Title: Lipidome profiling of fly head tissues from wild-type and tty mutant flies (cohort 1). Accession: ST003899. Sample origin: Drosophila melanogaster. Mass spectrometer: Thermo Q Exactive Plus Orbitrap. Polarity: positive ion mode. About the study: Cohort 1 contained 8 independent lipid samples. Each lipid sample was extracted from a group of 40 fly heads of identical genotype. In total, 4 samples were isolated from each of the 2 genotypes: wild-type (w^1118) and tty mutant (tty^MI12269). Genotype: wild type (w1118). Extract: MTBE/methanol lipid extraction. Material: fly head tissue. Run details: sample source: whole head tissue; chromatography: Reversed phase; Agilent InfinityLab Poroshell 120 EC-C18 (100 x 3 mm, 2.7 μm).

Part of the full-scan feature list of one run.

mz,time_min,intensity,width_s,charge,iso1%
312.362,9.24,7.2e5,12,-,-
508.340,9.24,4.5e5,11,1,32
470.246,9.24,8.0e4,13,-,-
978.061,9.24,7.9e4,5,-,-
658.510,9.24,7.3e4,17,-,-
406.274,9.24,6.7e4,8,-,-
621.333,9.25,3.1e5,18,1,29
368.316,9.25,1.4e5,12,-,-
576.261,9.25,8.3e4,9,-,-
370.128,9.25,6.9e4,12,-,-
579.413,9.28,8.4e4,10,-,-
1000.545,9.28,7.4e4,11,-,-
306.264,9.29,4.3e5,13,1,16
481.300,9.29,2.5e5,13,-,-
330.300,9.29,1.1e5,26,-,-
544.384,9.29,8.2e4,15,-,-
461.285,9.29,7.4e4,10,-,-
313.365,9.29,1.7e5,11,-,-
358.368,9.29,1.4e5,13,1,28
822.492,9.29,9.8e4,10,-,-
433.216,9.30,8.5e4,10,1,39
402.321,9.30,6.4e4,16,-,-
424.363,9.31,2.2e5,18,1,28
614.483,9.31,1.1e5,15,-,-
844.474,9.31,1.0e5,11,-,-
321.206,9.31,6.1e4,11,-,-
381.336,9.31,5.9e4,11,-,-
444.368,9.32,1.2e5,13,1,34
525.465,9.32,1.2e5,12,1,27
497.434,9.32,1.2e5,13,1,36
338.232,9.32,8.2e4,10,-,-
339.250,9.32,7.7e4,20,-,-
512.453,9.32,7.0e4,7,-,-
643.315,9.32,6.2e4,17,1,43
522.257,9.33,3.4e5,25,1,29
344.316,9.33,1.1e5,38,-,-
495.287,9.33,8.6e4,11,-,-
311.179,9.34,3.0e5,24,-,-
397.201,9.34,1.1e5,10,-,-
488.274,9.35,9.4e4,12,-,-
387.310,9.35,8.9e4,9,-,-
511.450,9.35,2.0e5,15,-,-
323.294,9.35,7.4e4,18,-,-
467.296,9.36,2.3e5,11,1,16
606.376,9.36,7.8e4,22,1,44
340.248,9.36,7.0e4,16,1,24
489.227,9.36,5.8e4,9,1,35
414.358,9.37,2.4e5,24,-,-
367.189,9.37,8.9e4,13,-,-
307.190,9.37,6.4e4,14,-,-
341.305,9.38,1.9e5,30,-,-
399.358,9.38,1.6e5,11,-,-
574.454,9.38,9.7e4,10,-,-
314.341,9.38,6.0e4,15,-,-
973.625,9.40,7.0e4,6,1,49
455.457,9.40,5.9e4,12,-,-
376.318,9.41,1.8e5,14,-,-
319.299,9.41,8.7e4,16,-,-
603.299,9.41,6.2e4,8,-,-
358.241,9.42,6.4e4,11,-,-
337.329,9.43,3.5e5,14,1,13
570.457,9.43,1.5e5,15,1,35
399.394,9.43,1.3e5,14,1,28
656.347,9.43,1.2e5,11,-,-
441.441,9.43,9.7e4,15,-,-
740.441,9.43,7.6e4,8,-,-
377.321,9.43,6.7e4,8,-,-
487.319,9.43,5.9e4,13,-,-
519.325,9.44,6.0e5,13,-,-
408.345,9.44,1.1e5,16,1,29
331.224,9.44,7.7e4,11,-,-
415.361,9.44,7.6e4,25,-,-
307.224,9.44,6.1e4,19,-,-
726.425,9.44,6.0e4,11,1,43
493.327,9.44,5.9e4,14,-,-
387.366,9.45,1.2e5,16,-,-
372.217,9.45,1.1e5,12,-,-
327.272,9.45,8.4e4,14,-,-
355.284,9.47,6.8e4,20,-,-
326.269,9.48,3.8e5,16,-,-
380.337,9.48,2.3e5,14,-,-
953.561,9.48,1.1e5,9,-,-
353.264,9.48,9.2e4,10,-,-
584.327,9.48,8.3e4,11,-,-
473.468,9.48,6.8e4,16,-,-
539.319,9.48,2.1e5,19,1,30
601.335,9.48,1.9e5,15,1,36
520.328,9.48,8.6e4,8,-,-
342.308,9.48,5.8e4,16,-,-
369.384,9.48,5.8e4,10,-,-
338.245,9.49,6.1e4,11,-,-
386.363,9.50,4.8e5,16,-,-
475.297,9.50,2.1e5,15,-,-
391.130,9.50,1.2e5,11,-,-
954.563,9.50,6.5e4,13,-,-
931.579,9.51,3.4e5,6,1,42
534.363,9.51,3.0e5,20,1,38
583.324,9.51,2.5e5,14,-,-
526.431,9.51,2.4e5,15,1,33
492.324,9.51,1.6e5,16,-,-
430.389,9.51,1.5e5,13,-,-
527.317,9.51,1.4e5,14,-,-
363.310,9.51,9.6e4,8,-,-
971.606,9.51,7.8e4,5,-,-
347.220,9.51,7.7e4,29,-,-
354.336,9.51,5.9e4,22,-,-
313.158,9.52,2.0e5,12,-,-
355.190,9.52,1.3e5,12,-,-
552.261,9.52,1.1e5,13,1,37
950.628,9.52,7.4e4,6,-,-
321.219,9.52,7.1e4,6,-,-
384.216,9.53,6.0e4,12,-,-
313.273,9.54,6.2e5,13,1,21
929.560,9.54,5.3e5,10,1,50
492.248,9.54,5.0e5,11,1,25
398.232,9.54,3.4e5,12,1,23
534.296,9.54,1.8e5,13,1,34
951.542,9.54,1.4e5,12,1,54
315.253,9.54,1.0e5,16,1,30
930.061,9.54,8.8e4,7,-,-
562.402,9.54,8.1e4,8,-,-
462.357,9.54,7.1e4,7,-,-
445.331,9.54,7.1e4,12,-,-
354.300,9.54,5.9e4,13,-,-
576.418,9.54,5.8e4,13,-,-
674.439,9.54,2.4e5,19,1,45
437.285,9.54,2.2e5,9,-,-
949.625,9.54,1.3e5,6,-,-
555.413,9.54,9.9e4,12,1,33
541.397,9.54,7.4e4,11,-,-
325.310,9.54,7.1e4,10,-,-
394.184,9.54,6.8e4,9,-,-
619.315,9.54,6.4e4,21,-,-
597.333,9.55,2.8e5,17,-,-
384.278,9.55,1.1e5,14,-,-
372.208,9.56,1.1e5,12,-,-
364.342,9.56,5.9e4,9,-,-
436.282,9.57,7.1e5,11,-,-
526.314,9.58,4.9e5,16,-,-
339.289,9.58,4.6e5,21,1,33
393.181,9.58,2.4e5,10,-,-
942.567,9.58,7.1e4,5,2,67
341.266,9.59,6.2e4,8,-,-
338.269,9.60,1.7e5,11,1,31
304.321,9.60,7.0e4,13,-,-
306.300,9.61,8.9e4,30,-,-
320.287,9.61,7.5e4,12,-,-
440.373,9.62,6.5e4,11,-,-
528.393,9.63,3.9e5,12,-,-
560.311,9.63,1.5e5,12,1,35
975.640,9.63,7.8e4,12,1,59
406.389,9.63,7.8e4,8,-,-
548.351,9.63,6.6e4,17,-,-
325.235,9.64,7.0e5,13,1,20
551.381,9.64,6.8e5,13,1,30
319.284,9.64,3.2e5,13,-,-
632.392,9.64,2.8e5,16,1,38
482.405,9.64,2.8e5,15,1,36
316.284,9.64,1.5e5,24,-,-
348.311,9.64,8.2e4,11,-,-
335.294,9.64,7.9e4,10,-,-
448.193,9.65,1.3e5,11,-,-
423.430,9.65,9.1e4,8,-,-
505.267,9.65,8.6e4,12,-,-
436.261,9.65,8.5e4,10,-,-
997.622,9.65,6.4e4,5,1,54
336.311,9.66,4.2e5,12,1,23
363.172,9.66,3.4e5,12,1,24
464.358,9.66,2.5e5,13,1,26
451.280,9.66,2.3e5,11,-,-
348.347,9.66,9.6e4,12,-,-
371.101,9.66,9.6e4,10,-,-
598.336,9.66,8.5e4,18,-,-
439.426,9.67,3.5e5,15,-,-
498.256,9.67,2.5e5,16,1,32
320.279,9.67,2.5e5,11,-,-
374.303,9.67,1.9e5,13,-,-
385.153,9.67,1.1e5,10,-,-
463.296,9.67,8.5e4,8,1,46
532.337,9.67,7.8e4,14,-,-
524.452,9.67,6.8e4,9,-,-
413.319,9.67,6.0e4,13,-,-
341.209,9.67,8.7e4,11,-,-
453.441,9.68,2.3e5,14,-,-
408.229,9.68,1.6e5,11,-,-
397.379,9.69,1.0e5,15,1,38
343.211,9.69,8.8e4,11,-,-
604.408,9.69,5.9e4,12,-,-
510.355,9.70,6.2e5,16,1,27
320.316,9.70,1.1e5,13,-,-
440.429,9.70,1.1e5,13,-,-
392.373,9.70,9.9e4,12,-,-
307.263,9.70,6.0e4,37,-,-
516.356,9.71,1.8e5,12,-,-
472.331,9.71,1.5e5,12,-,-
393.315,9.71,1.4e5,14,-,-
428.304,9.71,9.3e4,12,-,-
977.558,9.71,8.0e4,7,1,59
454.444,9.71,7.9e4,12,-,-
312.183,9.71,7.5e4,13,-,-
354.272,9.71,7.1e4,17,-,-
509.334,9.71,7.0e4,13,-,-
384.256,9.71,6.4e4,13,-,-
321.206,9.71,6.1e4,10,-,-
459.310,9.72,4.1e5,16,1,33
375.304,9.72,3.4e5,12,1,31
955.576,9.72,3.0e5,8,1,56
327.174,9.72,1.6e5,13,1,29
560.382,9.72,1.3e5,12,1,30
567.355,9.72,6.2e4,13,-,-
438.379,9.73,3.3e5,14,-,-
375.250,9.73,1.6e5,16,1,28
508.340,9.73,1.0e5,10,1,33
639.321,9.73,9.0e4,10,-,-
371.298,9.73,7.9e4,11,-,-
460.326,9.73,7.2e4,15,-,-
1001.656,9.74,6.5e4,6,-,-
466.373,9.74,5.8e4,8,-,-
623.349,9.75,3.7e5,19,-,-
370.295,9.75,2.6e5,14,-,-
645.331,9.75,8.5e4,18,1,35
624.386,9.75,7.5e4,12,-,-
374.248,9.75,6.2e4,13,-,-
354.133,9.75,6.0e4,8,-,-
332.201,9.76,1.1e5,10,1,26
463.301,9.76,8.8e4,4,-,-
581.429,9.76,8.6e4,14,1,50
957.594,9.76,8.3e4,6,-,-
981.591,9.77,5.1e5,10,1,47
650.439,9.77,4.0e5,16,-,-
968.583,9.77,8.8e4,5,1,71
979.575,9.77,5.8e4,3,2,88
353.269,9.78,3.5e5,17,-,-
353.130,9.78,2.0e5,11,-,-
439.383,9.78,9.8e4,12,-,-
992.581,9.78,7.2e4,8,-,-
305.259,9.79,1.3e5,15,-,-
624.352,9.79,1.2e5,16,-,-
578.276,9.79,1.1e5,11,-,-
436.399,9.79,7.5e4,11,-,-
499.282,9.79,6.3e4,8,2,71
969.085,9.80,6.7e4,7,-,-
462.298,9.80,3.0e5,13,1,28
338.159,9.80,2.6e5,11,-,-
1004.577,9.80,8.0e4,13,1,42
567.413,9.80,6.4e4,11,-,-
993.083,9.80,5.9e4,6,-,-
518.264,9.81,5.1e5,13,1,24
469.312,9.81,2.5e5,20,-,-
982.092,9.81,8.0e4,10,-,-
352.284,9.81,7.5e4,12,1,32
346.216,9.82,2.9e5,33,-,-
651.442,9.82,1.5e5,16,1,32
380.241,9.83,8.7e4,12,-,-
347.235,9.83,6.7e4,11,-,-
314.269,9.84,1.3e5,12,-,-
584.473,9.84,8.8e4,15,1,33
310.216,9.84,6.0e4,12,-,-
1003.573,9.85,1.5e5,12,-,-
587.355,9.85,1.4e5,13,1,29
359.221,9.85,8.2e4,11,-,-
379.238,9.86,3.2e5,11,-,-
715.312,9.86,6.6e4,12,-,-
311.258,9.87,7.0e5,17,1,19
461.326,9.87,6.0e4,18,-,-
348.196,9.87,5.8e4,10,-,-
394.353,9.88,2.4e5,15,1,24
554.176,9.89,1.4e5,11,1,34
372.291,9.89,5.9e4,10,-,-
420.332,9.90,2.6e5,10,1,25
367.224,9.90,1.1e5,14,-,-
504.368,9.90,1.0e5,14,-,-
476.338,9.90,7.7e4,13,1,39
460.342,9.91,7.7e4,9,-,-
346.295,9.92,5.9e5,11,1,20
374.363,9.92,1.3e5,14,-,-
374.326,9.92,1.0e5,18,1,21
324.290,9.92,8.4e4,11,1,27
546.415,9.93,1.5e5,13,1,36
540.447,9.93,1.0e5,15,-,-
355.070,9.93,9.9e4,13,1,25
316.235,9.93,8.7e4,13,-,-
609.250,9.93,6.2e4,14,-,-
524.272,9.93,4.2e5,20,1,28
676.454,9.93,1.3e5,24,-,-
560.431,9.93,8.4e4,13,1,42
303.232,9.93,7.2e4,13,-,-
356.352,9.93,6.6e4,18,-,-
315.232,9.95,3.6e5,13,-,-
440.314,9.95,1.8e5,12,1,24
609.396,9.95,1.6e5,17,-,-
481.293,9.95,1.6e5,9,-,-
309.240,9.95,1.3e5,13,1,25
332.258,9.95,7.5e4,13,1,24
317.269,9.96,2.4e5,15,-,-
333.243,9.96,9.4e4,14,1,27
339.250,9.97,1.8e5,15,1,19
490.290,9.97,1.3e5,20,-,-
416.410,9.97,6.4e4,11,-,-
353.341,9.99,4.1e5,17,1,26
630.374,9.99,8.6e4,18,1,40
334.295,9.99,7.6e4,18,-,-
608.392,9.99,4.4e5,18,-,-
371.352,9.99,1.9e5,12,-,-
333.300,9.99,1.1e5,18,1,28
446.363,10.00,1.4e5,11,-,-
511.318,10.01,1.8e5,11,1,29
393.334,10.02,1.7e5,12,1,25
489.336,10.03,2.9e5,11,-,-
350.326,10.03,1.5e5,19,-,-
359.273,10.03,9.3e4,11,1,27
412.295,10.03,7.4e4,11,-,-
516.441,10.03,7.4e4,10,1,31
390.313,10.06,3.1e5,12,-,-
391.317,10.06,1.8e5,10,1,18
351.326,10.06,1.8e5,13,-,-
539.352,10.06,1.7e5,10,-,-
386.363,10.06,1.7e5,12,-,-
392.310,10.06,1.2e5,10,-,-
672.423,10.06,8.2e4,18,-,-
496.421,10.07,1.3e5,17,-,-
686.358,10.07,1.1e5,12,1,36
414.394,10.07,6.0e4,11,1,27
454.389,10.08,1.5e5,13,1,29
369.336,10.09,2.0e5,12,-,-
313.158,10.10,6.9e4,11,-,-
490.338,10.11,1.0e5,14,-,-
561.333,10.11,8.7e4,12,-,-
540.355,10.11,6.0e4,10,-,-
340.285,10.12,1.3e5,13,1,30
370.368,10.12,6.1e4,15,-,-
337.274,10.12,2.2e5,17,-,-
318.300,10.12,1.2e5,12,1,24
670.326,10.12,6.4e4,12,-,-
328.284,10.13,1.2e5,10,1,22
315.253,10.15,1.9e5,14,1,21
329.190,10.15,6.8e4,21,-,-
675.261,10.17,7.1e5,12,-,-
852.354,10.17,6.8e5,15,-,-
348.232,10.17,6.7e5,12,1,27
697.362,10.17,4.4e5,11,-,-
669.350,10.17,2.3e5,13,-,-
974.958,10.17,1.3e5,7,2,92
353.187,10.17,1.1e5,10,1,31
977.436,10.17,1.1e5,6,1,52
581.243,10.17,9.1e4,12,-,-
369.161,10.17,7.7e4,13,1,36
331.205,10.17,6.7e4,11,-,-
466.329,10.17,6.4e4,14,-,-
741.290,10.17,6.0e4,9,-,-
710.394,10.18,6.0e5,12,1,39
659.788,10.18,1.9e5,9,-,-
934.357,10.18,1.1e5,18,-,-
316.284,10.18,7.9e4,13,-,-
656.809,10.18,6.7e5,9,2,81
634.408,10.18,2.3e5,20,1,37
383.352,10.18,6.6e4,12,-,-
740.432,10.19,6.6e5,12,-,-
668.347,10.19,5.9e5,13,-,-
972.481,10.19,4.1e5,6,2,131
853.357,10.19,4.1e5,15,-,-
684.369,10.19,2.9e5,14,1,16
698.366,10.19,2.0e5,12,1,28
640.314,10.19,2.0e5,12,-,-
696.378,10.19,1.9e5,13,-,-
356.287,10.19,1.6e5,16,-,-
452.394,10.19,1.5e5,15,-,-
695.358,10.19,1.3e5,13,1,36
494.324,10.19,1.2e5,13,1,31
977.938,10.19,8.6e4,8,2,64
645.819,10.19,7.9e4,7,2,58
670.353,10.19,5.9e4,11,-,-
317.247,10.19,5.9e4,13,-,-
472.400,10.19,5.8e4,16,-,-
335.222,10.22,9.9e4,23,-,-
300.289,10.22,9.7e4,10,-,-
386.272,10.22,7.2e4,11,-,-
355.284,10.23,6.7e5,17,-,-
537.333,10.23,2.6e5,11,1,31
676.264,10.23,2.5e5,13,-,-
516.355,10.23,1.2e5,13,-,-
741.435,10.23,1.1e5,11,-,-
330.198,10.23,8.0e4,12,-,-
697.382,10.23,6.3e4,14,-,-
372.311,10.24,7.2e5,12,1,23
385.288,10.24,1.4e5,11,1,25
304.321,10.24,9.6e4,12,1,29
935.361,10.24,7.5e4,14,1,36
427.389,10.24,6.0e4,11,-,-
377.266,10.25,5.7e5,19,1,23
744.264,10.25,9.6e4,12,-,-
690.470,10.25,7.0e4,17,-,-
562.374,10.25,6.9e4,10,-,-
393.240,10.25,6.3e4,11,-,-
515.351,10.25,4.1e5,12,-,-
309.276,10.25,2.6e5,13,1,23
854.360,10.25,1.2e5,14,-,-
898.396,10.26,1.8e5,16,1,57
431.343,10.26,7.3e4,11,-,-
467.292,10.27,7.9e4,16,-,-
